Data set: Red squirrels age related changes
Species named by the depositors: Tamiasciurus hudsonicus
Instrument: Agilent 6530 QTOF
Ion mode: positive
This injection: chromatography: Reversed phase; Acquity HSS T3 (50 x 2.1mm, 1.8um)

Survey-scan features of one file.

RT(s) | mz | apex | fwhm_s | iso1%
243 | 415.911 | 3.1e3 | 3 | 50
246 | 255.146 | 8.6e3 | 5 | 44
246 | 288.203 | 3.6e3 | 5 | 22
246 | 175.120 | 3.5e3 | 5 | -
249 | 244.155 | 4.3e3 | 6 | 14
252 | 205.084 | 9.1e3 | 8 | 16
252 | 60.082 | 5.4e3 | 6 | 7
252 | 188.071 | 6.7e3 | 7 | -
255 | 195.113 | 1.0e4 | 5 | 15
255 | 293.099 | 3.9e3 | 52 | -
255 | 314.163 | 5.0e3 | 7 | 36
256 | 314.166 | 4.7e3 | 8 | 39
256 | 627.322 | 6.7e3 | 5 | 26
256 | 360.505 | 3.7e3 | 4 | 58
257 | 320.854 | 2.3e4 | 5 | 63
257 | 365.691 | 8.0e3 | 7 | 41
257 | 480.778 | 5.4e3 | 4 | 53
258 | 505.278 | 1.4e4 | 4 | 28
259 | 258.801 | 6.2e3 | 4 | 44
259 | 387.700 | 3.9e3 | 3 | 49
261 | 136.073 | 4.9e3 | 5 | 12
261 | 482.415 | 3.1e3 | 5 | -
262 | 114.092 | 7.3e3 | 6 | 12
263 | 401.731 | 4.4e3 | 4 | 46
263 | 220.118 | 3.2e3 | 4 | -
265 | 261.145 | 1.2e4 | 9 | 16
265 | 211.059 | 5.4e3 | 5 | -
267 | 73.065 | 1.3e4 | 5 | 6
268 | 89.060 | 8.7e3 | 5 | 5
268 | 175.035 | 3.6e3 | 11 | -
268 | 226.017 | 3.2e3 | 8 | -
270 | 416.863 | 1.1e4 | 6 | 64
270 | 210.044 | 4.8e3 | 8 | -
270 | 225.103 | 7.5e3 | 5 | 18
271 | 246.170 | 1.6e4 | 6 | -
271 | 203.054 | 5.7e3 | 5 | -
274 | 231.171 | 7.4e3 | 6 | 16
274 | 508.269 | 4.8e3 | 4 | 27
275 | 97.037 | 3.0e3 | 7 | -
275 | 414.184 | 1.0e4 | 4 | 23
275 | 424.212 | 6.0e3 | 5 | 23
275 | 198.045 | 5.1e3 | 5 | -
275 | 311.128 | 3.9e3 | 5 | 23
281 | 248.119 | 6.9e3 | 8 | -
282 | 205.792 | 5.2e3 | 3 | 34
283 | 438.837 | 4.4e3 | 5 | -
284 | 438.639 | 3.1e3 | 4 | -
285 | 742.288 | 4.6e3 | 5 | 36
285 | 169.048 | 3.8e3 | 5 | -
286 | 319.842 | 5.3e3 | 4 | 54
286 | 352.695 | 3.8e3 | 5 | 28
290 | 275.110 | 4.6e3 | 5 | -
290 | 359.514 | 3.6e3 | 4 | 57
290 | 369.499 | 3.4e3 | 4 | 50
291 | 364.174 | 9.3e3 | 4 | 63
291 | 345.850 | 7.7e3 | 4 | 71
291 | 269.144 | 7.7e3 | 4 | 35
291 | 537.775 | 7.2e3 | 4 | 63
291 | 403.206 | 4.2e3 | 5 | 29
291 | 516.289 | 3.3e3 | 4 | 31
291 | 325.685 | 6.5e3 | 4 | 34
293 | 210.044 | 5.1e3 | 9 | -
293 | 226.016 | 3.4e3 | 8 | 20
294 | 232.151 | 5.1e3 | 4 | 38
295 | 105.034 | 1.6e4 | 7 | 9
297 | 261.131 | 1.2e4 | 6 | 15
297 | 239.148 | 4.1e3 | 5 | -
297 | 130.158 | 3.1e3 | 5 | 10
298 | 412.740 | 7.6e3 | 4 | 44
298 | 167.034 | 2.2e4 | 9 | 11
298 | 275.497 | 2.2e4 | 4 | 44
298 | 114.502 | 6.8e3 | 9 | -
299 | 284.140 | 1.5e4 | 4 | 33
299 | 183.099 | 4.2e3 | 12 | 17
300 | 286.852 | 3.5e3 | 4 | 51
301 | 339.202 | 9.8e3 | 4 | 62
302 | 292.649 | 4.7e3 | 6 | -
302 | 378.213 | 3.4e3 | 4 | 63
303 | 292.148 | 1.6e4 | 5 | 30
303 | 228.064 | 9.9e3 | 5 | -
303 | 146.061 | 3.1e3 | 5 | -
303 | 293.101 | 3.1e3 | 20 | 14
304 | 402.727 | 6.0e3 | 4 | 39
304 | 403.226 | 3.0e3 | 6 | 28
306 | 84.960 | 1.1e4 | 162 | -
308 | 277.134 | 2.9e3 | 6 | -
310 | 295.130 | 9.3e3 | 8 | 21
313 | 172.977 | 6.6e3 | 100 | -
315 | 259.087 | 6.7e3 | 5 | 20
316 | 192.106 | 3.7e3 | 5 | -
318 | 141.089 | 9.0e3 | 5 | 11
318 | 351.853 | 3.8e3 | 5 | 71
320 | 201.125 | 1.4e4 | 4 | 11
320 | 152.038 | 4.1e3 | 6 | 19
321 | 288.203 | 2.1e4 | 4 | 17
321 | 488.320 | 1.6e4 | 4 | 29
321 | 173.128 | 9.2e3 | 3 | 13
321 | 551.212 | 8.1e3 | 4 | -
321 | 130.051 | 3.2e3 | 7 | -
323 | 243.485 | 3.1e3 | 3 | -
327 | 93.055 | 9.5e3 | 6 | 7
328 | 274.083 | 5.3e3 | 5 | -
328 | 273.077 | 3.8e3 | 4 | -
329 | 206.058 | 1.5e4 | 7 | 10
329 | 402.714 | 3.0e3 | 5 | -
329 | 138.063 | 1.6e4 | 6 | -
329 | 120.054 | 1.5e4 | 6 | -
332 | 351.861 | 8.7e3 | 4 | 58
334 | 268.003 | 6.6e3 | 7 | 12
334 | 232.993 | 4.9e3 | 8 | -
334 | 552.600 | 3.6e3 | 4 | 95
334 | 182.994 | 3.5e3 | 13 | 17
334 | 291.153 | 1.6e4 | 4 | 19
334 | 552.596 | 3.8e3 | 5 | 89
334 | 293.107 | 3.0e3 | 10 | -
337 | 265.160 | 9.4e3 | 5 | 17
339 | 443.249 | 6.6e3 | 4 | 70
339 | 118.087 | 3.7e3 | 355 | -
339 | 332.941 | 3.4e3 | 4 | -
339 | 313.174 | 5.3e3 | 5 | 31
339 | 332.692 | 3.6e3 | 4 | -
340 | 267.998 | 3.2e3 | 7 | -
341 | 318.194 | 3.7e3 | 5 | 19
341 | 231.124 | 3.5e3 | 5 | -
343 | 379.713 | 3.5e3 | 4 | 41
346 | 315.865 | 1.8e4 | 4 | 52
346 | 473.292 | 4.7e3 | 4 | 61
350 | 336.708 | 1.9e4 | 4 | 38
350 | 351.687 | 8.4e3 | 6 | 38
350 | 483.940 | 4.1e3 | 4 | 79
350 | 363.208 | 4.0e3 | 4 | 33
352 | 280.185 | 3.9e3 | 4 | 24
353 | 235.182 | 4.7e3 | 7 | 17
354 | 387.201 | 6.7e3 | 7 | 41
355 | 126.982 | 3.2e3 | 44 | -
358 | 560.744 | 1.7e4 | 5 | 60
358 | 610.614 | 4.6e3 | 5 | 90
358 | 457.572 | 4.6e3 | 4 | 64
359 | 644.335 | 3.9e3 | 5 | 72
360 | 217.071 | 4.3e3 | 6 | -
360 | 601.332 | 3.5e3 | 5 | 35
361 | 319.139 | 5.3e3 | 9 | 25
361 | 319.137 | 4.9e3 | 8 | 28
366 | 375.703 | 2.2e4 | 4 | -
366 | 243.134 | 3.6e3 | 5 | -
367 | 376.204 | 3.5e3 | 4 | -
367 | 305.159 | 1.4e4 | 4 | 14
367 | 283.177 | 4.6e3 | 5 | -
369 | 336.162 | 6.8e3 | 5 | 38
373 | 245.187 | 5.4e3 | 5 | 19
373 | 532.233 | 3.4e3 | 5 | 65
375 | 472.278 | 5.5e3 | 5 | 27
376 | 135.045 | 7.6e3 | 5 | 15
376 | 157.027 | 3.9e3 | 5 | -
376 | 292.647 | 4.3e3 | 5 | -
377 | 444.251 | 6.7e3 | 4 | 48
377 | 559.310 | 5.0e3 | 4 | 34
378 | 391.711 | 3.4e3 | 5 | 51
378 | 263.140 | 8.7e3 | 5 | -
383 | 196.062 | 3.5e3 | 6 | -
386 | 319.183 | 4.4e3 | 4 | 60
387 | 203.140 | 6.1e3 | 5 | 15
389 | 160.134 | 2.2e4 | 5 | 10
389 | 532.286 | 8.7e3 | 3 | 30
389 | 246.652 | 8.1e3 | 4 | 31
389 | 274.630 | 5.1e3 | 5 | 32
390 | 385.127 | 6.4e3 | 5 | 24
390 | 114.129 | 5.9e3 | 6 | 12
390 | 274.632 | 4.8e3 | 4 | -
390 | 380.172 | 4.1e3 | 6 | 21
392 | 171.100 | 1.3e4 | 7 | 9
392 | 232.147 | 6.2e3 | 4 | 44
392 | 146.061 | 5.6e3 | 5 | -
392 | 186.054 | 3.6e3 | 5 | -
392 | 597.336 | 3.3e3 | 4 | 40
392 | 508.290 | 3.9e3 | 4 | 30
394 | 388.220 | 3.6e3 | 4 | 31
395 | 474.762 | 3.1e3 | 5 | -
397 | 277.044 | 7.0e3 | 6 | -
397 | 292.017 | 3.0e3 | 6 | 19
398 | 167.014 | 3.1e3 | 114 | -
398 | 529.095 | 1.4e4 | 4 | 26
400 | 619.289 | 1.9e4 | 4 | 94
400 | 353.664 | 4.6e3 | 4 | 48
400 | 236.113 | 3.5e3 | 4 | 47
400 | 668.373 | 1.8e4 | 4 | 40
400 | 690.355 | 1.6e4 | 3 | 36
400 | 345.682 | 3.6e3 | 4 | -
401 | 757.399 | 8.1e3 | 6 | 44
402 | 340.200 | 5.9e3 | 4 | 64
403 | 211.131 | 7.5e3 | 5 | -
403 | 153.127 | 5.1e3 | 5 | 14
403 | 409.242 | 3.8e3 | 4 | 73
404 | 364.176 | 8.8e3 | 5 | 23
404 | 742.351 | 6.1e3 | 4 | 39
404 | 311.131 | 3.0e3 | 5 | 30
404 | 369.132 | 1.2e4 | 5 | 23
404 | 329.140 | 6.5e3 | 5 | 27
404 | 171.100 | 5.5e3 | 5 | 15
404 | 285.148 | 3.4e3 | 5 | 21
